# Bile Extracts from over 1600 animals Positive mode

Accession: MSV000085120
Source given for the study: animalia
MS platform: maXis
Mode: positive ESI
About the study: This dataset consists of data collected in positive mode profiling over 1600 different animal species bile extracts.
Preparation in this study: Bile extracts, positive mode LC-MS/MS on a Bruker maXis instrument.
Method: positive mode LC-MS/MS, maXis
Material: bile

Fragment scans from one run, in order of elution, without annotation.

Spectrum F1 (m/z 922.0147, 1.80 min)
M/Z = 301.1415, 303.0766, 305.1008, 660.1193, 677.9589, 696.3960, 922.0118
Intensity = 6, 16, 6, 7, 5, 6, 100

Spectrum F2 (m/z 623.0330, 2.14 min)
M/Z = 125.9954, 269.9357, 287.9469, 289.9411, 291.9394, 331.9544, 351.9615, 352.9409, 353.9561, 393.9704, 413.9733, 415.9723, 455.9865, 457.9824, 475.9937, 477.9908, 478.9753, 540.0058, 541.0094, 558.0161, 559.0222, 623.0320
Intensity = 4, 4, 6, 9, 4, 11, 9, 4, 5, 24, 13, 14, 21, 7, 22, 42, 4, 100, 13, 33, 5, 93

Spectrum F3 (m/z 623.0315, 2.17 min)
M/Z = 204.9768, 287.9518, 289.9439, 291.9384, 329.9588, 331.9547, 333.9474, 351.9580, 353.9551, 393.9688, 395.9622, 413.9734, 415.9729, 455.9866, 457.9777, 475.9924, 477.9893, 478.9888, 540.0048, 541.0122, 558.0165, 623.0320
Intensity = 5, 5, 7, 5, 5, 12, 6, 8, 5, 22, 5, 15, 15, 18, 5, 23, 35, 6, 100, 11, 28, 92

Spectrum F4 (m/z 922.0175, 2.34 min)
M/Z = 124.0401, 281.0997, 301.1419, 407.0888, 617.2316, 922.0126
Intensity = 5, 7, 8, 6, 6, 100

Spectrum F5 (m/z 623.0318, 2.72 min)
M/Z = 125.9947, 287.9529, 289.9413, 290.9258, 291.9422, 331.9516, 351.9559, 373.9623, 391.9726, 393.9700, 395.9610, 413.9738, 415.9730, 455.9871, 457.9829, 475.9934, 477.9883, 478.9824, 540.0053, 541.0114, 558.0165, 623.0315
Intensity = 4, 5, 6, 6, 5, 12, 6, 4, 4, 23, 4, 14, 13, 19, 5, 23, 39, 5, 95, 13, 31, 100

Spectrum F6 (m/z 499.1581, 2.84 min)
M/Z = 126.0163, 169.0844, 175.0746, 196.0678, 197.0823, 198.0791, 221.0813, 234.0740, 235.0845, 239.0956, 247.1374, 259.0964, 260.0979, 261.0100, 261.0716, 262.0678, 263.0414, 263.0815, 276.9712, 277.0381, 279.0769, 295.1133
Intensity = 7, 7, 8, 8, 91, 13, 7, 8, 7, 6, 6, 56, 15, 7, 100, 18, 7, 7, 6, 23, 7, 11

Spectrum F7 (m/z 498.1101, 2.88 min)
M/Z = 126.0238, 154.0660, 195.0640, 196.0764, 197.0801, 198.0854, 205.0886, 234.0779, 259.0925, 277.0387, 278.0408
Intensity = 5, 3, 5, 3, 100, 13, 4, 9, 15, 20, 3

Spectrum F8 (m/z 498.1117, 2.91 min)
M/Z = 126.0261, 151.0783, 154.0586, 193.0494, 196.0668, 197.0819, 198.0891, 201.0955, 215.1032, 222.0784, 233.1025, 234.0887, 235.0829, 247.0807, 249.1089, 253.1112, 259.0921, 265.0967, 269.0881, 275.1266, 277.0431, 278.0427
Intensity = 4, 5, 3, 4, 5, 100, 12, 6, 5, 4, 3, 6, 3, 3, 4, 7, 31, 5, 3, 4, 28, 5

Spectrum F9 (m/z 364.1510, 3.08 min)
M/Z = 125.0611, 129.0340, 129.0515, 131.0465, 139.0821, 144.1020, 147.0889, 155.0302, 157.0426, 159.0403, 185.0381, 186.0390, 187.0345, 188.0399, 243.1274, 259.0692, 261.1333, 305.0714, 323.0710, 341.0956, 359.0982, 364.1526
Intensity = 4, 4, 6, 8, 4, 10, 3, 7, 42, 27, 100, 16, 23, 4, 7, 6, 3, 4, 3, 4, 4, 13

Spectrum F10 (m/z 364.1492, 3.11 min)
M/Z = 121.0712, 129.0471, 139.0790, 144.1022, 157.0435, 159.0375, 175.1160, 185.0375, 186.0390, 187.0328, 305.0880, 364.1502
Intensity = 3, 8, 4, 5, 35, 11, 3, 100, 7, 27, 3, 16

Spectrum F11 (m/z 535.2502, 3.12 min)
M/Z = 96.0525, 108.0183, 152.0752, 177.0567, 223.0927, 239.0866, 259.0905, 261.1105, 262.1047, 277.0986, 279.1208, 280.1239, 281.0965, 299.1112, 300.1092, 307.1158, 313.1057, 332.0865, 333.1239, 334.1244, 335.1436, 337.1021
Intensity = 3, 3, 4, 3, 7, 4, 8, 29, 5, 9, 100, 15, 5, 13, 4, 3, 3, 3, 8, 3, 3, 5

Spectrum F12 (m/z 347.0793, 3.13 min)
M/Z = 136.0545, 137.0614, 147.0838, 150.0684, 151.0766, 153.0535, 154.0665, 169.0851, 175.0808, 181.0529, 182.0598, 196.0760, 197.0233, 197.0821, 198.0848, 207.1053, 277.0328
Intensity = 4, 7, 4, 4, 8, 5, 5, 7, 4, 5, 8, 9, 3, 100, 9, 12, 19

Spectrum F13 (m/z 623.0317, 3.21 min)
M/Z = 269.9327, 287.9444, 289.9450, 290.9263, 291.9358, 329.9577, 331.9534, 333.9481, 351.9582, 353.9568, 373.9681, 393.9695, 413.9730, 415.9699, 455.9865, 457.9860, 475.9940, 477.9893, 540.0054, 541.0084, 558.0148, 623.0311
Intensity = 5, 6, 9, 5, 5, 5, 12, 5, 8, 6, 5, 24, 14, 17, 22, 6, 21, 43, 100, 12, 33, 94

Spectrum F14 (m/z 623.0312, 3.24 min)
M/Z = 125.9921, 289.9447, 290.9284, 329.9593, 331.9531, 351.9593, 353.9561, 373.9639, 393.9702, 395.9681, 411.9847, 413.9762, 415.9703, 455.9837, 457.9820, 475.9924, 477.9893, 478.9871, 540.0052, 541.0117, 558.0200, 623.0324
Intensity = 5, 7, 5, 5, 13, 10, 5, 5, 24, 5, 4, 15, 13, 17, 8, 26, 37, 5, 100, 10, 30, 89

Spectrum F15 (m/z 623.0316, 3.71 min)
M/Z = 269.9362, 289.9435, 290.9286, 291.9384, 323.0988, 329.9579, 331.9526, 351.9591, 373.9627, 393.9692, 395.9655, 413.9773, 415.9724, 455.9874, 457.9849, 475.9933, 477.9882, 478.9832, 540.0052, 541.0101, 558.0167, 623.0299
Intensity = 5, 7, 4, 4, 4, 4, 11, 9, 5, 21, 5, 14, 13, 20, 7, 21, 39, 5, 100, 11, 34, 100

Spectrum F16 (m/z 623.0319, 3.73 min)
M/Z = 269.9355, 287.9467, 289.9445, 290.9294, 291.9414, 329.9575, 331.9546, 351.9591, 352.9423, 393.9698, 413.9753, 415.9727, 455.9887, 457.9803, 475.9926, 477.9896, 478.9883, 540.0057, 541.0078, 558.0160, 559.0204, 623.0319
Intensity = 6, 4, 10, 5, 5, 5, 13, 11, 5, 24, 14, 15, 22, 8, 25, 41, 5, 100, 14, 35, 5, 95

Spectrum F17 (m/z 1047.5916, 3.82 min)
M/Z = 335.2367, 337.2540, 353.2511, 460.2515, 461.2551, 462.2673, 463.2663, 464.2674, 478.2598, 479.2564, 480.2754, 481.2752, 496.2688, 497.2736, 498.2868, 499.2849, 514.2843, 515.2872, 516.2968, 517.2894, 532.2907, 554.2673
Intensity = 23, 14, 7, 66, 20, 100, 26, 6, 65, 17, 54, 15, 45, 12, 20, 8, 29, 10, 20, 9, 18, 6

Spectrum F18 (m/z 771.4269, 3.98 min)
M/Z = 227.1421, 335.2361, 336.2384, 353.2462, 354.2484, 371.2578, 378.1725, 460.2506, 461.2574, 462.2624, 478.2641, 479.2632, 480.2653, 496.2713, 497.2756, 498.2727, 514.2828, 515.2888, 516.2859, 536.2686
Intensity = 3, 21, 6, 14, 4, 4, 3, 27, 9, 7, 54, 17, 8, 100, 28, 10, 57, 18, 6, 3

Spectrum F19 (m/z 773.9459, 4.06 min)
M/Z = 337.2513, 338.2547, 462.2651, 463.2688, 464.2668, 480.2758, 481.2796, 482.2775, 498.2862, 499.2899, 516.2964, 517.3009
Intensity = 15, 4, 100, 30, 9, 43, 12, 4, 29, 8, 10, 3

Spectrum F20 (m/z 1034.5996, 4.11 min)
M/Z = 337.2510, 338.2547, 462.2657, 463.2686, 464.2674, 480.2759, 481.2792, 482.2772, 498.2868, 499.2902, 500.2878, 516.2972, 517.3007, 1031.5952, 1032.5979
Intensity = 13, 3, 100, 32, 9, 51, 16, 5, 35, 11, 3, 13, 4, 8, 5

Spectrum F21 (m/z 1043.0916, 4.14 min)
M/Z = 337.2527, 462.2663, 463.2678, 464.2612, 480.2759, 481.2795, 482.2744, 498.2874, 499.2868, 500.2881, 516.2969, 517.2984, 518.2899, 520.2693, 538.2803, 539.2850, 540.2774, 1013.5849, 1031.5939, 1032.6018, 1033.6023, 1034.6061
Intensity = 4, 61, 18, 6, 54, 18, 7, 60, 24, 8, 41, 10, 4, 7, 100, 35, 10, 4, 42, 29, 12, 5

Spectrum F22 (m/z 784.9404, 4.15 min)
M/Z = 337.2513, 338.2536, 462.2655, 463.2694, 464.2676, 480.2762, 481.2790, 482.2801, 498.2864, 499.2898, 516.2972, 520.2697, 538.2812, 539.2836
Intensity = 18, 5, 100, 35, 10, 37, 13, 4, 20, 7, 6, 4, 18, 5

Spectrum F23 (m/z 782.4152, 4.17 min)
M/Z = 126.0245, 208.0657, 227.1438, 319.2427, 337.2501, 338.2524, 395.2567, 462.2649, 463.2683, 464.2627, 480.2740, 481.2804, 498.2851, 502.2582, 520.2692, 538.2817, 539.2835
Intensity = 4, 5, 6, 7, 32, 7, 3, 100, 29, 8, 19, 6, 6, 4, 7, 16, 4

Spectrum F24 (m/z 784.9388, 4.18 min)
M/Z = 337.2504, 338.2532, 413.2667, 462.2667, 463.2692, 464.2640, 480.2740, 481.2793, 482.2735, 498.2886, 499.2936, 502.2569, 516.2983, 520.2668, 521.2720, 538.2796, 539.2836, 540.2839
Intensity = 18, 7, 4, 100, 34, 8, 36, 12, 4, 17, 5, 6, 7, 13, 4, 50, 15, 5

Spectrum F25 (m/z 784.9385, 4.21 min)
M/Z = 319.2440, 337.2509, 338.2536, 395.2565, 413.2632, 462.2659, 463.2696, 464.2631, 480.2765, 481.2801, 482.2796, 498.2854, 499.2864, 502.2615, 516.2971, 520.2682, 521.2750, 538.2803, 539.2872, 540.2811
Intensity = 4, 22, 6, 3, 6, 100, 36, 9, 39, 14, 4, 23, 6, 6, 9, 17, 6, 77, 20, 8

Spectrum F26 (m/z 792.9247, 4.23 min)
M/Z = 337.2483, 338.2560, 462.2657, 463.2708, 464.2693, 480.2734, 481.2328, 481.2848, 482.2724, 498.2142, 498.2938, 499.2913, 500.2147, 501.1978, 516.3018, 518.2139, 518.2366, 520.2786, 538.2798, 539.2797, 554.2414, 560.2579
Intensity = 26, 6, 100, 25, 8, 42, 4, 13, 4, 3, 17, 5, 6, 4, 7, 3, 4, 6, 18, 4, 6, 3

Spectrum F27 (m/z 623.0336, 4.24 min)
M/Z = 269.9370, 287.9487, 289.9452, 291.9413, 329.9551, 331.9524, 351.9587, 353.9560, 373.9639, 393.9694, 395.9664, 413.9763, 415.9711, 455.9855, 457.9830, 475.9937, 477.9885, 478.9872, 540.0060, 541.0090, 558.0170, 623.0322
Intensity = 5, 4, 7, 4, 4, 10, 7, 5, 4, 20, 4, 12, 13, 18, 6, 21, 40, 6, 96, 11, 30, 100

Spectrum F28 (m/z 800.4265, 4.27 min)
M/Z = 126.0242, 208.0644, 227.1444, 319.2408, 337.2507, 338.2541, 462.2654, 463.2689, 464.2665, 480.2737, 481.2791, 498.2853
Intensity = 5, 4, 6, 8, 33, 8, 100, 32, 9, 21, 7, 4

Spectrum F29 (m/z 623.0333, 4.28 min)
M/Z = 269.9398, 287.9486, 289.9444, 290.9276, 329.9555, 331.9525, 351.9564, 353.9559, 373.9615, 393.9704, 395.9643, 413.9753, 415.9714, 455.9879, 457.9842, 475.9930, 477.9879, 478.9825, 540.0055, 541.0096, 558.0179, 623.0322
Intensity = 4, 5, 8, 4, 4, 11, 7, 5, 5, 20, 5, 13, 12, 17, 6, 21, 36, 5, 96, 11, 33, 100

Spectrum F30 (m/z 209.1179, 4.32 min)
M/Z = 97.0676, 105.0683, 107.0531, 107.0852, 108.0594, 109.1056, 110.0363, 111.0481, 112.0507, 119.0920, 121.0701, 129.0726, 135.0770, 139.0767, 153.0577, 163.1111, 165.0639, 167.1061, 168.1139, 181.1210, 191.1154, 192.1441
Intensity = 6, 7, 100, 5, 6, 5, 14, 33, 5, 6, 5, 5, 6, 5, 15, 16, 8, 60, 7, 9, 5, 7

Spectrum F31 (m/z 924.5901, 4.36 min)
M/Z = 319.2408, 337.2517, 338.2538, 462.2652, 463.2690, 464.2644, 480.2762, 481.2773, 498.2866, 499.2900, 516.2971
Intensity = 3, 20, 5, 100, 29, 8, 33, 9, 15, 5, 6

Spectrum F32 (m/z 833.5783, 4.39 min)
M/Z = 245.1516, 247.1664, 335.2347, 337.2511, 353.2460, 354.2499, 355.2616, 356.2631, 357.2722, 369.2392, 371.2556, 372.2602, 373.2707, 374.2768, 387.2511, 389.2673, 390.2697, 391.2793
Intensity = 3, 3, 7, 5, 33, 8, 100, 21, 3, 3, 40, 9, 47, 14, 4, 39, 13, 5

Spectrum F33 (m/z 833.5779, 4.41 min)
M/Z = 213.1671, 335.2392, 337.2496, 351.2336, 353.2442, 354.2494, 355.2632, 356.2639, 357.2641, 369.2480, 371.2567, 372.2615, 373.2669, 374.2789, 387.2481, 389.2199, 389.2670, 390.2690, 391.2786, 393.3157, 433.3343, 447.3443
Intensity = 6, 10, 8, 5, 46, 11, 100, 29, 8, 6, 61, 11, 54, 12, 8, 11, 57, 13, 6, 6, 6, 7

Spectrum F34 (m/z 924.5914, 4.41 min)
M/Z = 319.2380, 337.2544, 338.2463, 355.2598, 462.2682, 463.2675, 464.2710, 480.2768, 481.2816, 482.2780, 498.2909, 499.2885, 516.2980, 520.2718, 922.0167, 923.0062
Intensity = 6, 22, 5, 3, 100, 31, 11, 41, 13, 4, 17, 4, 6, 6, 9, 4

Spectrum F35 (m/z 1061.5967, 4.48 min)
M/Z = 379.2979, 397.3079, 398.3111, 399.3237, 415.3195, 416.3213, 417.3317, 433.3296, 434.3322, 435.3328, 451.3409, 462.2633, 476.2818, 477.2737, 478.2780, 480.2798, 494.2933, 495.2886, 497.2885, 513.2832, 514.2944, 531.2958
Intensity = 5, 47, 15, 6, 37, 12, 4, 100, 30, 5, 11, 5, 18, 6, 4, 4, 18, 9, 4, 12, 4, 5

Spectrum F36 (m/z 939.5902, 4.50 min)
M/Z = 271.2014, 353.2348, 355.2650, 365.2868, 371.2586, 372.2585, 373.2695, 379.3012, 389.2684, 397.3094, 398.3142, 403.3241, 415.3163, 416.3265, 433.3281, 434.3178, 462.2678, 463.2567, 464.2726, 480.2747, 481.2658, 483.2724
Intensity = 18, 30, 35, 24, 52, 18, 43, 22, 37, 100, 34, 16, 59, 19, 74, 36, 81, 42, 17, 36, 27, 17

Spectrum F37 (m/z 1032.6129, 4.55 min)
M/Z = 399.3247, 417.3351, 464.2807, 465.2843, 466.2830, 482.2924, 483.2963, 500.3022, 501.3051, 952.6591
Intensity = 4, 5, 100, 30, 8, 27, 8, 31, 9, 3

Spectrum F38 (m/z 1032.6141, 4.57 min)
M/Z = 399.3259, 417.3342, 464.2813, 465.2843, 466.2830, 482.2922, 483.2934, 500.3021, 501.3073
Intensity = 4, 5, 100, 28, 8, 27, 8, 29, 8

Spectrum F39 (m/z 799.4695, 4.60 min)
M/Z = 399.3233, 400.3278, 401.3295, 417.3341, 418.3380, 419.3422, 435.3471, 479.2806, 480.2849, 497.2911, 498.2953, 515.2999, 533.3133
Intensity = 82, 24, 4, 100, 30, 5, 6, 16, 5, 31, 9, 6, 7

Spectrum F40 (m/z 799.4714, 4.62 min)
M/Z = 399.3233, 400.3272, 401.3310, 417.3342, 418.3373, 419.3422, 435.3452, 479.2809, 480.2851, 497.2912, 498.2954, 515.3007, 533.3107
Intensity = 82, 25, 4, 100, 31, 5, 5, 16, 6, 32, 9, 6, 7

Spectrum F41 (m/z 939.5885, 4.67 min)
M/Z = 353.2455, 389.2653, 399.3235, 400.3267, 401.3306, 407.2790, 417.3338, 418.3372, 419.3399, 435.3448, 479.2800, 480.2840, 497.2911, 498.2938, 515.3024, 533.3116
Intensity = 3, 3, 97, 27, 4, 3, 100, 29, 4, 3, 18, 5, 25, 7, 4, 3

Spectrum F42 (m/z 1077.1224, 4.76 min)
M/Z = 399.3260, 417.3345, 418.3386, 435.3452, 457.3279, 475.3407, 476.3391, 479.2822, 497.2921, 498.2953, 515.3044, 533.3141, 538.3150, 550.3365, 555.2964, 556.3229, 967.6578, 985.6780, 986.6641, 1007.6479, 1008.6537, 1065.6263
Intensity = 46, 100, 26, 18, 32, 54, 16, 31, 92, 28, 29, 39, 17, 13, 55, 30, 17, 32, 27, 43, 26, 16

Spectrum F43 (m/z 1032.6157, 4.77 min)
M/Z = 399.3273, 417.3329, 418.3379, 464.2797, 465.2825, 466.2727, 475.3407, 482.2891, 483.2967, 497.2927, 500.3037, 501.3104
Intensity = 8, 11, 4, 100, 30, 7, 4, 25, 7, 6, 29, 8

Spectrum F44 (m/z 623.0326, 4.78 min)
M/Z = 287.9460, 289.9427, 290.9281, 329.9593, 331.9532, 333.9478, 351.9591, 353.9555, 393.9696, 395.9644, 413.9759, 415.9715, 455.9864, 457.9810, 475.9935, 477.9890, 478.9907, 540.0056, 541.0100, 558.0176, 559.0200, 623.0313
Intensity = 4, 6, 4, 4, 10, 4, 7, 5, 19, 4, 13, 12, 19, 5, 21, 34, 5, 91, 11, 31, 4, 100

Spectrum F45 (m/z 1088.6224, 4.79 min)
M/Z = 399.3229, 417.3348, 457.3283, 458.3264, 475.3381, 476.3410, 497.2934, 502.2986, 503.3022, 504.3108, 505.3170, 520.3045, 521.3148, 522.3202, 538.3191, 539.3180, 540.3366, 555.2948, 556.3214, 557.3256, 558.3312, 1007.6350
Intensity = 11, 16, 51, 16, 100, 31, 7, 50, 17, 32, 10, 22, 8, 21, 28, 9, 10, 36, 32, 9, 7, 8

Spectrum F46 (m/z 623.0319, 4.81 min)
M/Z = 269.9357, 287.9476, 289.9422, 290.9300, 329.9586, 331.9533, 333.9466, 351.9585, 353.9534, 393.9707, 413.9749, 415.9720, 455.9874, 457.9833, 475.9931, 477.9881, 478.9860, 540.0065, 541.0081, 558.0161, 559.0231, 623.0323
Intensity = 4, 4, 7, 4, 4, 11, 4, 7, 5, 20, 13, 14, 18, 7, 22, 36, 4, 97, 12, 29, 4, 100

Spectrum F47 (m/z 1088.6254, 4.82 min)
M/Z = 417.3343, 457.3262, 475.3362, 476.3442, 497.2935, 502.2970, 504.3113, 505.3150, 520.3073, 522.3221, 523.3270, 538.3181, 539.3192, 540.3359, 541.3346, 555.2944, 556.3258, 557.3331, 558.3425, 559.3474, 1007.6530, 1008.6592
Intensity = 19, 47, 92, 25, 16, 47, 73, 19, 37, 75, 26, 67, 22, 74, 19, 91, 100, 36, 67, 25, 39, 30

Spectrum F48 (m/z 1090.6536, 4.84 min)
M/Z = 399.3255, 417.3372, 457.3263, 458.3321, 475.3381, 476.3460, 502.2975, 503.3037, 504.3131, 505.3167, 506.3154, 520.3071, 522.3259, 523.3275, 538.3221, 539.3185, 540.3324, 541.3352, 555.2997, 556.3287, 557.3345, 558.3469
Intensity = 8, 7, 40, 12, 78, 20, 53, 15, 100, 34, 10, 28, 79, 23, 18, 8, 26, 12, 32, 16, 8, 19

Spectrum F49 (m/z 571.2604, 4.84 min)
M/Z = 126.0232, 145.1061, 171.1167, 185.1370, 209.1316, 211.1483, 213.1601, 215.1816, 225.1637, 251.1790, 253.1961, 262.1096, 264.1249, 271.2057, 281.2231, 391.2986, 475.3406, 516.3135, 517.3198, 535.2482, 553.2502, 571.2585
Intensity = 13, 12, 8, 8, 11, 11, 8, 8, 8, 10, 33, 19, 10, 23, 9, 19, 9, 31, 9, 8, 18, 100

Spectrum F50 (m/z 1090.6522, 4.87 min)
M/Z = 379.3047, 457.3258, 475.3388, 502.2977, 503.3042, 504.3131, 505.3178, 506.3048, 520.3067, 521.3081, 522.3222, 523.3265, 524.3278, 538.3209, 539.3242, 540.3338, 541.3361, 555.2960, 556.3244, 557.3145, 558.3469, 559.3442
Intensity = 4, 7, 16, 52, 20, 100, 31, 11, 32, 11, 63, 19, 7, 20, 7, 30, 8, 7, 14, 4, 14, 4

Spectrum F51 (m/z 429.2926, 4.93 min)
M/Z = 145.1020, 147.1220, 159.1208, 161.1334, 185.1306, 199.1496, 213.1611, 214.1671, 227.1790, 228.1863, 245.1543, 246.1602, 247.1715, 253.1909, 254.2010, 255.2101, 261.1836, 337.2491, 355.2608, 356.2629, 357.2635, 411.2162
Intensity = 13, 7, 7, 4, 7, 10, 13, 5, 8, 6, 10, 5, 5, 9, 8, 8, 6, 5, 100, 39, 8, 12

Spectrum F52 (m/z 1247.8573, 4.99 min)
M/Z = 355.2616, 373.2717, 374.2745, 426.3206, 427.3225, 431.2751, 432.2787, 433.2816, 449.2853, 817.5828, 818.5884, 819.5875, 839.5654, 840.5695, 841.5737
Intensity = 6, 13, 6, 15, 8, 100, 27, 4, 6, 6, 8, 4, 61, 32, 8

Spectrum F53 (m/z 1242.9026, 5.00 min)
M/Z = 355.2608, 356.2646, 373.2718, 374.2751, 391.2825, 426.3192, 427.3223, 428.3250, 431.2749, 432.2805, 449.2899, 632.4128, 799.5729, 800.5779, 817.5819, 818.5858, 819.5934, 834.6121, 835.6140, 839.5659, 840.5715, 855.5380
Intensity = 28, 6, 68, 16, 10, 100, 25, 4, 64, 5, 4, 3, 9, 4, 53, 30, 9, 8, 4, 34, 6, 4

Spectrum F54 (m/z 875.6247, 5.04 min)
M/Z = 355.2610, 356.2644, 373.2717, 374.2748, 395.2926, 413.3026, 414.3066, 415.3081, 417.3358, 431.3129, 432.3164, 433.3212
Intensity = 40, 11, 23, 6, 6, 100, 29, 4, 4, 65, 19, 3

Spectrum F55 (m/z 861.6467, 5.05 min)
M/Z = 253.1945, 355.2611, 356.2648, 373.2719, 374.2750, 381.3124, 382.3171, 397.3066, 399.3229, 400.3270, 401.3283, 417.3333, 418.3372, 419.3422, 435.3434
Intensity = 3, 33, 8, 19, 5, 15, 5, 4, 100, 31, 5, 95, 28, 5, 5

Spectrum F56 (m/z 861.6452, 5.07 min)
M/Z = 253.1959, 255.2104, 337.2505, 355.2614, 356.2653, 357.2687, 363.2999, 373.2709, 374.2734, 381.3130, 382.3176, 397.3081, 398.3120, 399.3232, 400.3277, 401.3318, 415.3192, 416.3207, 417.3336, 418.3379, 419.3409, 435.3452
Intensity = 3, 4, 4, 91, 27, 5, 5, 47, 13, 33, 10, 24, 7, 100, 29, 5, 17, 5, 82, 23, 4, 4

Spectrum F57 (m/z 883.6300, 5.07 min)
M/Z = 355.2611, 373.2719, 399.3253, 418.3331, 425.3036, 431.2761, 432.2773, 443.3161, 473.3230, 474.3247, 475.3378, 476.3401, 477.3422
Intensity = 7, 5, 4, 4, 5, 21, 7, 3, 40, 14, 100, 30, 4

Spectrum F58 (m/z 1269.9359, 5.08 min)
M/Z = 355.2619, 356.2657, 373.2712, 374.2757, 375.2789, 381.3145, 391.2812, 399.3225, 400.3253, 415.3189, 417.3331, 418.3399, 435.3444, 453.3538, 799.5750, 800.5716, 817.5824, 818.5847, 819.5934, 861.6461, 862.6512
Intensity = 43, 12, 100, 29, 5, 4, 9, 11, 4, 6, 17, 6, 3, 4, 5, 3, 24, 11, 4, 6, 4

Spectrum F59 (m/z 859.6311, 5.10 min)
M/Z = 213.1642, 245.1536, 337.2513, 355.2605, 356.2664, 363.3020, 373.2721, 374.2751, 381.3132, 382.3169, 397.3076, 398.3135, 399.3229, 400.3264, 415.3181, 416.3216, 417.3338, 418.3376
Intensity = 3, 3, 5, 100, 24, 3, 46, 11, 19, 5, 30, 8, 36, 9, 19, 6, 24, 5

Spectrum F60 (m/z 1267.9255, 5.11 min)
M/Z = 355.2614, 356.2686, 373.2711, 374.2761, 381.3167, 391.2827, 399.3220, 400.3264, 415.3190, 416.3304, 417.3351, 418.3326, 435.3504, 453.3410, 799.5801, 817.5851, 818.5927, 861.5922, 861.6550, 862.6548
Intensity = 45, 10, 100, 22, 5, 7, 10, 4, 7, 3, 19, 5, 5, 6, 6, 19, 10, 3, 4, 4
